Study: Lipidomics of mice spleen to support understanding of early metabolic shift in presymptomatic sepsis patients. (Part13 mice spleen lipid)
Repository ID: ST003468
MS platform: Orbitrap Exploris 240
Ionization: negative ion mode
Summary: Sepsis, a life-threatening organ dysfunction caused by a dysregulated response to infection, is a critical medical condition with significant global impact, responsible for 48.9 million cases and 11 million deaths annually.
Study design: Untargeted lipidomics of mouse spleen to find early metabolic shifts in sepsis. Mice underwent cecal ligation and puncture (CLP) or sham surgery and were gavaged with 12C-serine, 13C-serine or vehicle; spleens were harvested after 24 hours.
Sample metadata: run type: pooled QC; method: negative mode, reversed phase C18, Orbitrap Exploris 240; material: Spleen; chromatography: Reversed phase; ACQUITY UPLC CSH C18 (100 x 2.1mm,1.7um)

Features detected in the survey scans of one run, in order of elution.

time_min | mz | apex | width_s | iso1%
4.75 | 859.114 | 1.7e5 | 5 | -
4.75 | 960.072 | 1.6e5 | 8 | 90
4.75 | 971.101 | 1.3e5 | 5 | -
4.75 | 986.112 | 1.2e5 | 7 | -
4.75 | 377.273 | 1.1e5 | 6 | -
4.76 | 907.059 | 5.9e5 | 8 | 59
4.76 | 795.518 | 4.4e5 | 5 | 50
4.76 | 946.064 | 2.8e5 | 6 | 57
4.76 | 508.876 | 2.5e5 | 8 | -
4.76 | 890.091 | 2.5e5 | 7 | -
4.76 | 953.096 | 2.1e5 | 6 | -
4.76 | 941.146 | 2.1e5 | 8 | -
4.76 | 918.169 | 2.0e5 | 6 | -
4.76 | 886.130 | 1.6e5 | 7 | -
4.76 | 227.493 | 1.5e5 | 6 | -
4.76 | 928.065 | 1.3e5 | 8 | -
4.76 | 316.887 | 1.0e5 | 7 | -
4.77 | 942.068 | 5.8e5 | 6 | 81
4.77 | 905.062 | 4.9e5 | 8 | -
4.77 | 828.196 | 3.6e5 | 4 | -
4.77 | 297.047 | 3.3e5 | 5 | -
4.77 | 201.071 | 3.2e5 | 5 | -
4.77 | 923.141 | 2.7e5 | 6 | 79
4.77 | 845.165 | 2.6e5 | 6 | 59
4.77 | 891.090 | 2.2e5 | 7 | -
4.77 | 886.116 | 2.0e5 | 5 | 88
4.77 | 837.174 | 1.9e5 | 5 | -
4.77 | 915.090 | 1.9e5 | 8 | -
4.77 | 889.172 | 1.7e5 | 7 | 82
4.77 | 864.192 | 1.7e5 | 4 | -
4.77 | 857.116 | 1.4e5 | 5 | -
4.77 | 941.038 | 1.1e5 | 8 | -
4.78 | 871.183 | 4.7e5 | 5 | 49
4.78 | 898.080 | 3.7e5 | 7 | 49
4.78 | 915.190 | 2.3e5 | 6 | 76
4.78 | 954.096 | 2.2e5 | 5 | -
4.78 | 839.174 | 1.6e5 | 6 | -
4.78 | 970.101 | 1.5e5 | 6 | -
4.80 | 942.148 | 1.4e5 | 8 | -
4.80 | 925.024 | 1.2e5 | 4 | -
4.80 | 938.089 | 1.0e5 | 4 | -
4.80 | 984.113 | 1.0e5 | 8 | -
4.81 | 919.032 | 5.4e5 | 8 | -
4.81 | 618.476 | 1.1e5 | 3 | -
4.82 | 484.305 | 1.3e5 | 5 | -
4.82 | 857.518 | 1.1e5 | 3 | -
4.83 | 768.294 | 1.4e5 | 4 | -
4.85 | 887.505 | 9.9e4 | 6 | 59
4.86 | 704.026 | 1.7e5 | 5 | 50
4.87 | 695.129 | 2.3e5 | 5 | 54
4.87 | 714.054 | 1.3e5 | 5 | 54
4.92 | 905.978 | 4.5e5 | 5 | 71
4.92 | 857.131 | 3.3e5 | 5 | 75
4.92 | 903.981 | 3.1e5 | 5 | 75
4.92 | 779.115 | 2.7e5 | 5 | 60
4.92 | 877.114 | 2.5e5 | 5 | 71
4.92 | 938.089 | 2.0e5 | 5 | 72
4.92 | 930.060 | 1.4e5 | 5 | 56
4.92 | 806.135 | 1.3e5 | 5 | 78
4.92 | 974.021 | 1.0e5 | 4 | 61
4.92 | 937.014 | 9.8e4 | 5 | 59
4.93 | 934.066 | 1.8e5 | 5 | 70
4.93 | 965.990 | 1.0e5 | 5 | 64
4.93 | 869.010 | 9.9e4 | 5 | 60
4.93 | 912.015 | 9.1e4 | 5 | 65
4.94 | 845.533 | 6.7e5 | 5 | 55
5.00 | 242.898 | 8.9e4 | 28 | -
5.02 | 566.442 | 1.3e5 | 5 | 37
5.04 | 922.559 | 1.0e5 | 5 | 57
5.04 | 871.549 | 1.0e5 | 5 | 49
5.08 | 848.544 | 8.9e4 | 7 | 57
5.12 | 588.466 | 1.8e5 | 5 | 37
5.13 | 745.502 | 1.3e5 | 5 | 36
5.13 | 446.102 | 1.0e5 | 20 | -
5.13 | 444.106 | 9.9e4 | 34 | -
5.14 | 739.136 | 1.2e5 | 5 | 55
5.14 | 769.147 | 1.1e5 | 5 | 70
5.15 | 724.083 | 6.6e5 | 5 | 51
5.15 | 693.997 | 1.9e5 | 5 | 58
5.15 | 563.129 | 1.9e5 | 5 | 57
5.15 | 863.505 | 1.1e5 | 6 | 54
5.15 | 788.074 | 9.3e4 | 5 | 78
5.17 | 667.135 | 5.6e5 | 5 | 47
5.17 | 728.107 | 3.6e5 | 5 | 58
5.17 | 764.036 | 2.9e5 | 5 | 53
5.17 | 718.046 | 2.8e5 | 5 | 46
5.17 | 754.008 | 1.7e5 | 5 | 52
5.17 | 738.135 | 1.4e5 | 5 | -
5.17 | 709.182 | 1.2e5 | 5 | 62
5.17 | 702.030 | 1.1e5 | 5 | 49
5.17 | 720.077 | 1.1e5 | 5 | 60
5.17 | 712.058 | 9.9e4 | 6 | 61
5.18 | 708.021 | 6.1e5 | 6 | 42
5.18 | 789.144 | 3.8e5 | 4 | 62
5.18 | 881.518 | 3.0e5 | 5 | 45
5.18 | 695.994 | 2.5e5 | 6 | 56
5.18 | 671.099 | 1.4e5 | 5 | -
5.18 | 727.032 | 1.1e5 | 6 | 59
5.18 | 672.100 | 1.0e5 | 4 | -
5.18 | 916.006 | 9.7e4 | 5 | 84
